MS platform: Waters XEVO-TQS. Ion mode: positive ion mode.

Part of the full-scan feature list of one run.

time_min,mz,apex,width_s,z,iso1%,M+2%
0.13,704.613,2.4e7,5,-,-,-
0.15,239.818,2.5e7,14,-,-,-
0.21,734.440,2.7e7,72,-,-,-
0.27,388.208,2.5e7,37,-,-,-
0.29,759.467,2.6e7,15,-,-,-
0.29,686.307,2.5e7,7,-,-,-
0.30,535.629,2.4e7,10,-,-,-
0.34,759.403,2.6e7,17,-,-,-
0.34,388.400,2.4e7,18,-,-,-
0.36,290.904,2.5e7,7,-,-,-
0.36,585.301,2.4e7,9,-,-,-
0.38,113.183,2.5e7,14,-,-,-
0.38,759.659,2.5e7,19,-,-,-
0.40,704.869,3.0e7,51,-,-,-
0.40,759.787,2.6e7,49,-,-,-
0.42,487.749,2.7e7,34,-,-,-
0.44,751.274,2.6e7,31,-,-,-
0.44,388.336,2.5e7,26,-,-,-
0.44,759.339,2.3e7,10,-,-,-
0.46,759.531,2.5e7,13,-,-,-
0.48,704.997,2.7e7,40,-,-,-
0.48,705.061,2.6e7,29,-,-,-
0.53,760.043,2.4e7,19,-,-,-
0.55,409.525,2.6e7,9,-,-,-
0.55,612.313,2.4e7,27,-,-,-
0.63,686.307,2.6e7,50,-,-,-
0.63,759.979,2.2e7,6,-,-,-
0.67,535.629,2.4e7,8,-,-,-
0.70,759.467,2.7e7,38,-,-,-
0.72,831.986,2.5e7,11,-,-,-
0.74,584.853,2.9e7,29,-,-,-
0.74,585.301,2.7e7,11,-,-,-
0.76,709.221,3.4e7,27,-,-,-
0.76,585.173,2.8e7,39,-,-,-
0.80,759.275,2.5e7,8,-,-,-
0.82,585.045,3.0e7,38,-,-,-
0.84,536.205,2.6e7,35,-,-,-
0.84,239.818,2.4e7,24,-,-,-
0.88,686.371,2.5e7,6,-,-,-
0.89,409.525,2.5e7,17,-,-,-
0.91,584.789,2.4e7,21,-,-,-
0.93,584.917,2.6e7,49,-,-,-
0.95,683.362,2.5e7,9,-,-,-
1.01,704.997,2.6e7,14,-,-,-
1.01,759.723,2.5e7,30,-,-,-
1.03,759.403,2.7e7,46,-,-,-
1.03,487.749,2.5e7,8,-,-,-
1.05,535.693,2.6e7,32,-,-,-
1.05,759.979,2.5e7,23,-,-,-
1.05,759.659,2.5e7,34,-,-,-
1.07,750.506,2.5e7,21,-,-,-
1.07,759.531,2.4e7,23,-,-,-
1.10,751.210,2.6e7,57,-,-,-
1.14,112.479,2.8e7,22,-,-,-
1.14,759.275,2.4e7,10,-,-,-
1.16,612.313,2.4e7,10,-,-,-
1.16,683.362,2.3e7,9,-,-,-
1.18,759.595,2.4e7,16,-,-,-
1.20,584.981,2.8e7,56,-,-,-
1.20,759.147,2.4e7,34,-,-,-
1.24,409.525,2.6e7,5,-,-,-
1.24,751.274,2.2e7,6,-,-,-
1.28,388.336,2.4e7,9,-,-,-
1.28,388.464,2.1e7,5,-,-,-
1.29,498.695,2.4e7,5,-,-,-
1.29,388.400,2.2e7,6,-,-,-
1.31,245.131,2.7e7,14,-,-,-
1.33,244.939,2.4e7,19,-,-,-
1.33,244.747,2.4e7,14,-,-,-
1.35,245.003,2.5e7,16,-,-,-
1.35,759.915,2.4e7,9,-,-,-
1.37,686.179,3.0e7,9,-,-,-
1.37,612.121,3.0e7,10,-,-,-
1.37,758.379,3.0e7,11,-,-,-
1.37,758.763,2.9e7,11,-,-,-
1.37,686.243,2.8e7,14,-,-,-
1.37,759.147,2.6e7,10,-,-,-
1.37,612.185,2.6e7,13,-,-,-
1.37,759.339,2.5e7,8,-,-,-
1.37,704.933,2.5e7,9,-,-,-
1.37,704.677,2.5e7,9,-,-,-
1.37,759.851,2.5e7,10,-,-,-
1.37,759.723,2.3e7,8,-,-,-
1.37,759.467,2.3e7,7,-,-,-
1.37,704.997,2.3e7,6,-,-,-
1.37,760.043,2.2e7,9,-,-,-
1.39,758.443,3.0e7,15,-,-,-
1.39,612.057,2.9e7,13,-,-,-
1.39,758.571,2.9e7,11,-,-,-
1.39,758.827,2.8e7,10,-,-,-
1.39,758.635,2.8e7,15,-,-,-
1.39,759.083,2.6e7,8,-,-,-
1.39,245.195,2.4e7,18,-,-,-
1.39,704.869,2.4e7,9,-,-,-
1.39,759.787,2.3e7,10,-,-,-
1.39,704.741,2.3e7,9,-,-,-
1.41,758.699,3.0e7,13,-,-,-
1.41,611.545,2.8e7,15,-,-,-
1.41,245.067,2.6e7,21,-,-,-
1.41,245.259,2.5e7,18,-,-,-
1.41,686.307,2.4e7,7,-,-,-
1.43,758.251,3.1e7,13,-,-,-
1.43,536.013,2.6e7,7,-,-,-
1.43,535.949,2.5e7,7,-,-,-
1.43,244.875,2.5e7,14,-,-,-
1.43,535.821,2.4e7,8,-,-,-
1.43,535.757,2.3e7,7,-,-,-
1.45,758.891,3.0e7,14,-,-,-
1.45,758.507,2.9e7,15,-,-,-
1.45,759.019,2.7e7,11,-,-,-
1.45,612.249,2.6e7,7,-,-,-
1.45,759.659,2.5e7,9,-,-,-
1.50,487.749,3.9e7,19,-,-,-
1.50,459.839,3.6e7,6,-,-,-
1.50,487.813,3.2e7,5,-,-,-
1.50,515.914,3.1e7,5,-,-,-
1.50,305.692,2.9e7,14,-,-,-
1.50,326.305,2.4e7,11,-,-,-
1.50,388.528,2.4e7,10,-,-,-
1.50,516.362,2.3e7,5,-,-,-
1.52,388.208,3.1e7,13,-,-,-
1.52,388.336,3.0e7,11,-,-,-
1.52,388.080,2.9e7,11,-,-,-
1.52,388.464,2.9e7,11,-,-,-
1.52,460.543,2.8e7,5,-,-,-
1.52,388.016,2.7e7,9,-,-,-
1.52,585.045,2.7e7,16,-,-,-
1.52,387.888,2.7e7,9,-,-,-
1.52,387.952,2.6e7,14,-,-,-
1.52,585.301,2.5e7,6,-,-,-
1.54,388.272,3.0e7,27,-,-,-
1.54,388.400,2.6e7,13,-,-,-
1.56,584.853,2.5e7,8,-,-,-
1.58,183.032,3.4e7,19,-,-,-
1.58,182.712,3.3e7,21,-,-,-
1.58,182.904,3.2e7,19,-,-,-
1.58,182.968,3.2e7,18,-,-,-
1.58,183.096,3.1e7,19,-,-,-
1.58,182.776,3.1e7,19,-,-,-
1.58,182.840,3.0e7,31,-,-,-
1.58,584.789,2.5e7,30,-,-,-
1.58,141.994,2.4e7,10,-,-,-
1.58,141.802,2.1e7,9,-,-,-
1.58,182.456,2.0e7,8,-,-,-
1.60,326.369,2.6e7,11,-,-,-
1.60,183.224,2.5e7,10,-,-,-
1.60,142.058,2.4e7,10,-,-,-
1.60,268.434,2.4e7,13,-,-,-
1.60,268.306,2.3e7,6,-,-,-
1.60,141.738,2.2e7,6,-,-,-
1.60,268.498,2.1e7,8,-,-,-
1.62,239.818,3.3e7,16,-,-,-
1.62,240.458,3.2e7,47,-,-,-
1.62,334.756,2.9e7,11,-,-,-
1.62,239.754,2.9e7,13,-,-,-
1.62,182.648,2.7e7,21,-,-,-
1.62,240.522,2.7e7,10,-,-,-
1.62,141.930,2.6e7,5,-,-,-
1.62,268.370,2.5e7,10,-,-,-
1.62,182.584,2.4e7,16,-,-,-
1.62,141.866,2.4e7,9,-,-,-
1.62,334.820,1.8e7,5,-,-,-
1.64,183.160,3.1e7,18,-,-,-
1.64,182.520,2.3e7,14,-,-,-
1.69,704.805,2.0e7,7,-,-,-
1.77,778.605,1.8e7,6,-,-,-
1.79,751.914,2.8e7,37,-,-,-
1.79,752.042,2.5e7,34,-,-,-
1.81,750.698,4.7e7,110,-,-,-
1.81,750.634,4.5e7,99,-,-,-
1.81,751.338,3.6e7,94,-,-,-
1.83,750.442,3.2e7,47,-,-,-
1.83,584.917,2.8e7,30,-,-,-
1.83,585.365,2.7e7,11,-,-,-
1.83,584.853,2.5e7,18,-,-,-
1.85,751.402,3.4e7,94,-,-,-
1.85,585.109,3.1e7,48,-,-,-
1.87,750.570,4.5e7,107,-,-,-
1.87,694.372,4.0e7,111,-,-,-
1.87,585.173,3.0e7,48,-,-,-
1.87,751.530,2.9e7,40,-,-,-
1.87,585.301,2.8e7,21,-,-,-
1.87,751.978,2.6e7,34,-,-,-
1.87,833.778,2.5e7,8,-,-,-
1.87,778.861,2.3e7,21,-,-,-
1.87,778.989,2.2e7,9,-,-,-
1.88,751.786,3.2e7,37,-,-,-
1.88,831.794,2.9e7,96,-,-,-
1.88,831.730,2.9e7,43,-,-,-
1.88,694.500,2.8e7,39,-,-,-
1.88,757.419,2.8e7,70,-,-,-
1.88,585.237,2.7e7,31,-,-,-
1.88,832.882,2.7e7,17,-,-,-
1.88,832.754,2.5e7,19,-,-,-
1.88,832.626,2.5e7,22,-,-,-
1.88,832.946,2.4e7,19,-,-,-
1.90,751.210,4.5e7,94,-,-,-
1.90,750.506,3.9e7,97,-,-,-
1.90,751.466,3.1e7,43,-,-,-
1.90,751.594,2.9e7,37,-,-,-
1.90,712.486,2.8e7,33,-,-,-
1.90,831.538,2.8e7,21,-,-,-
1.90,751.658,2.7e7,38,-,-,-
1.90,833.010,2.4e7,18,-,-,-
1.90,778.925,2.4e7,16,-,-,-
1.90,752.170,2.4e7,16,-,-,-
1.92,832.114,2.7e7,69,-,-,-
1.92,832.690,2.5e7,18,-,-,-
1.92,113.119,2.4e7,22,-,-,-
1.92,833.650,2.4e7,7,-,-,-
1.94,832.434,2.9e7,35,-,-,-
1.94,752.106,2.3e7,17,-,-,-
1.94,704.805,2.3e7,11,-,-,-
1.94,833.074,2.3e7,8,-,-,-
1.96,112.863,2.9e7,65,-,-,-
1.96,760.171,2.5e7,42,-,-,-
1.96,692.259,2.4e7,8,-,-,-
1.96,686.499,2.1e7,15,-,-,-
1.98,409.525,3.0e7,32,-,-,-
1.98,704.613,2.5e7,23,-,-,-
1.98,704.869,2.3e7,30,-,-,-
2.00,245.323,3.0e7,29,-,-,-
2.00,535.565,2.4e7,16,-,-,-
2.02,694.436,3.5e7,118,-,-,-
2.02,831.602,2.6e7,30,-,-,-
2.02,536.269,2.5e7,18,-,-,-
2.04,832.306,2.5e7,30,-,-,-
2.06,515.786,5.6e7,72,-,-,-
2.06,513.737,4.7e7,79,-,-,-
2.06,712.358,4.2e7,121,-,-,-
2.06,515.850,3.9e7,57,-,-,-
2.06,515.978,2.7e7,11,-,-,-
2.06,832.818,2.6e7,30,-,-,-
2.06,516.042,2.6e7,10,-,-,-
2.06,245.387,2.5e7,16,-,-,-
2.06,317.087,2.4e7,7,-,-,-
2.06,316.959,2.2e7,9,-,-,-
2.08,487.749,3.6e7,11,-,-,-
2.08,712.422,3.1e7,102,-,-,-
2.08,535.693,2.7e7,40,-,-,-
2.08,112.607,2.5e7,13,-,-,-
2.08,316.895,2.5e7,8,-,-,-
2.08,316.831,2.4e7,10,-,-,-
2.09,485.764,6.2e7,47,-,-,-
2.09,487.173,5.8e7,141,-,-,-
2.09,760.107,2.9e7,80,-,-,-
2.09,609.369,2.6e7,30,-,-,-
2.09,536.205,2.6e7,37,-,-,-
2.09,704.933,2.5e7,39,-,-,-
2.09,832.178,2.5e7,45,-,-,-
2.09,832.562,2.4e7,31,-,-,-
2.11,459.711,6.1e7,24,-,-,-
2.11,487.557,5.7e7,114,-,-,-
2.11,487.621,5.3e7,102,-,-,-
2.11,459.775,4.0e7,42,-,-,-
2.11,244.619,3.1e7,23,-,-,-
2.11,535.757,2.9e7,40,-,-,-
2.11,460.543,2.8e7,13,-,-,-
2.11,686.435,2.5e7,39,-,-,-
2.11,704.677,2.5e7,29,-,-,-
2.13,459.647,7.0e7,56,-,-,-
2.13,487.685,4.0e7,78,-,-,-
2.13,459.839,3.1e7,10,-,-,-
2.13,487.813,2.6e7,8,-,-,-
2.13,460.480,2.4e7,8,-,-,-
2.13,317.023,2.3e7,16,-,-,-
2.15,751.274,3.9e7,106,-,-,-
2.15,244.683,3.3e7,34,-,-,-
2.15,704.997,2.5e7,33,-,-,-
2.15,832.690,2.4e7,7,-,-,-
2.17,704.741,2.4e7,34,-,-,-
2.19,409.525,3.0e7,8,-,-,-
2.21,612.313,2.8e7,47,-,-,-
2.21,585.237,2.6e7,7,-,-,-
2.25,112.927,2.9e7,59,-,-,-
2.25,751.722,2.8e7,41,-,-,-
2.27,388.144,3.4e7,7,-,-,-
2.27,388.080,3.4e7,5,-,-,-
2.27,388.272,3.3e7,8,-,-,-
2.27,832.050,3.1e7,74,-,-,-
2.27,387.952,3.0e7,5,-,-,-
2.27,760.235,2.5e7,33,-,-,-
2.27,832.242,2.4e7,34,-,-,-
2.28,388.208,3.5e7,7,-,-,-
2.28,388.016,3.4e7,5,-,-,-
2.28,388.336,3.3e7,8,-,-,-
2.28,388.464,3.1e7,7,-,-,-
2.28,388.400,3.0e7,6,-,-,-
2.28,112.991,2.8e7,56,-,-,-
2.28,832.882,2.4e7,9,-,-,-
2.30,326.433,3.6e7,79,-,-,-
2.30,112.735,2.9e7,57,-,-,-
2.30,112.671,2.5e7,32,-,-,-
2.32,362.666,4.2e7,45,-,-,-
2.34,112.607,2.4e7,7,-,-,-
2.36,240.266,3.5e7,71,-,-,-
2.36,240.010,3.2e7,35,-,-,-
2.36,240.330,3.2e7,56,-,-,-
2.36,239.946,3.1e7,34,-,-,-
2.36,240.394,3.1e7,22,-,-,-
2.38,334.692,3.9e7,74,-,-,-
2.38,240.202,3.5e7,62,-,-,-
2.38,239.882,3.0e7,27,-,-,-
2.40,240.138,3.6e7,62,-,-,-
2.40,240.458,2.8e7,11,-,-,-
2.42,240.074,3.2e7,63,-,-,-
2.42,239.818,2.7e7,7,-,-,-
2.44,305.628,4.5e7,69,-,-,-
2.44,535.629,2.4e7,11,-,-,-
2.51,305.692,2.8e7,8,-,-,-
2.51,831.730,2.7e7,17,-,-,-
2.53,831.666,2.6e7,18,-,-,-
2.57,760.235,2.4e7,11,-,-,-
2.67,244.619,2.4e7,18,-,-,-
2.70,612.313,2.7e7,21,-,-,-
2.72,734.184,2.8e7,10,-,-,-
2.74,683.362,2.8e7,31,-,-,-
2.76,327.330,3.3e7,106,-,-,-
2.78,832.434,2.5e7,19,-,-,-
2.80,113.055,2.7e7,59,-,-,-
2.80,694.500,2.7e7,10,-,-,-
2.84,331.555,5.0e7,69,-,-,-
2.84,535.693,2.5e7,17,-,-,-
2.86,409.461,2.9e7,41,-,-,-
2.86,831.730,2.6e7,13,-,-,-
2.87,734.184,3.0e7,8,-,-,-
2.87,535.629,2.5e7,8,-,-,-
2.89,751.466,2.9e7,34,-,-,-
2.89,535.757,2.8e7,39,-,-,-
2.91,831.602,2.4e7,7,-,-,-
2.93,751.530,2.8e7,43,-,-,-
2.95,832.946,2.4e7,7,-,-,-
3.01,750.442,3.1e7,37,-,-,-
3.01,157.743,2.5e7,11,-,-,-
3.01,239.882,2.5e7,15,-,-,-
3.03,239.946,2.4e7,5,-,-,-
3.07,245.131,4.0e7,114,-,-,-
3.08,709.221,3.6e7,105,-,-,-
3.08,515.850,2.5e7,9,-,-,-
3.16,832.050,2.8e7,19,-,-,-
3.22,832.626,2.4e7,8,-,-,-
3.27,244.619,3.0e7,31,-,-,-
3.29,831.666,2.8e7,34,-,-,-
3.31,244.875,3.9e7,112,-,-,-
3.31,245.259,3.7e7,111,-,-,-
3.33,245.067,4.0e7,113,-,-,-
3.37,831.858,3.1e7,101,-,-,-
3.41,112.735,3.9e7,30,-,-,-
3.41,759.915,3.4e7,114,-,-,-
3.41,683.362,3.2e7,19,-,-,-
3.41,831.986,3.0e7,105,-,-,-
3.43,362.666,3.1e7,25,-,-,-
3.47,113.055,3.6e7,27,-,-,-
3.47,245.323,3.6e7,65,-,-,-
3.48,245.003,4.3e7,113,-,-,-
3.48,244.811,4.1e7,112,-,-,-
3.48,244.747,3.5e7,109,-,-,-
3.48,244.683,3.4e7,69,-,-,-
3.54,244.939,4.1e7,112,-,-,-
3.54,245.195,4.0e7,112,-,-,-
3.56,112.991,3.7e7,29,-,-,-
3.56,112.671,3.5e7,22,-,-,-
3.58,112.863,3.9e7,27,-,-,-
3.58,112.927,3.8e7,24,-,-,-
3.60,759.531,3.7e7,120,-,-,-
3.60,759.211,3.4e7,120,-,-,-
3.62,609.369,4.0e7,55,-,-,-
3.62,759.595,3.4e7,117,-,-,-
3.64,535.949,5.5e7,55,-,-,-
3.64,536.269,4.8e7,38,-,-,-
3.64,535.629,4.7e7,40,-,-,-
3.64,686.307,3.8e7,144,-,-,-
3.64,759.851,3.7e7,119,-,-,-
3.64,759.787,3.5e7,125,-,-,-
3.64,612.441,3.5e7,16,-,-,-
3.66,536.013,5.3e7,48,-,-,-
3.66,536.141,5.1e7,48,-,-,-
3.66,535.821,5.1e7,56,-,-,-
3.66,536.205,4.6e7,56,-,-,-
3.66,536.333,3.8e7,25,-,-,-
3.66,536.461,3.7e7,7,-,-,-
3.66,759.723,3.5e7,121,-,-,-
3.67,832.882,1.3e8,22,-,-,-
3.67,158.191,1.2e8,18,-,-,-
3.67,158.063,1.2e8,19,-,-,-
3.67,158.255,1.2e8,18,-,-,-
3.67,158.127,1.2e8,19,-,-,-
3.67,157.935,1.2e8,18,-,-,-
3.67,157.871,1.1e8,19,-,-,-
3.67,157.807,1.1e8,19,-,-,-
3.67,158.319,1.1e8,17,-,-,-
3.67,157.743,1.0e8,21,-,-,-
3.67,157.679,9.6e7,18,-,-,-
3.67,158.383,8.7e7,18,-,-,-
3.67,834.162,8.6e7,19,-,-,-
3.67,612.185,5.2e7,141,-,-,-
3.67,535.757,5.2e7,48,-,-,-
3.67,535.885,5.2e7,49,-,-,-
3.67,834.546,5.0e7,11,-,-,-
3.67,158.447,4.7e7,7,-,-,-
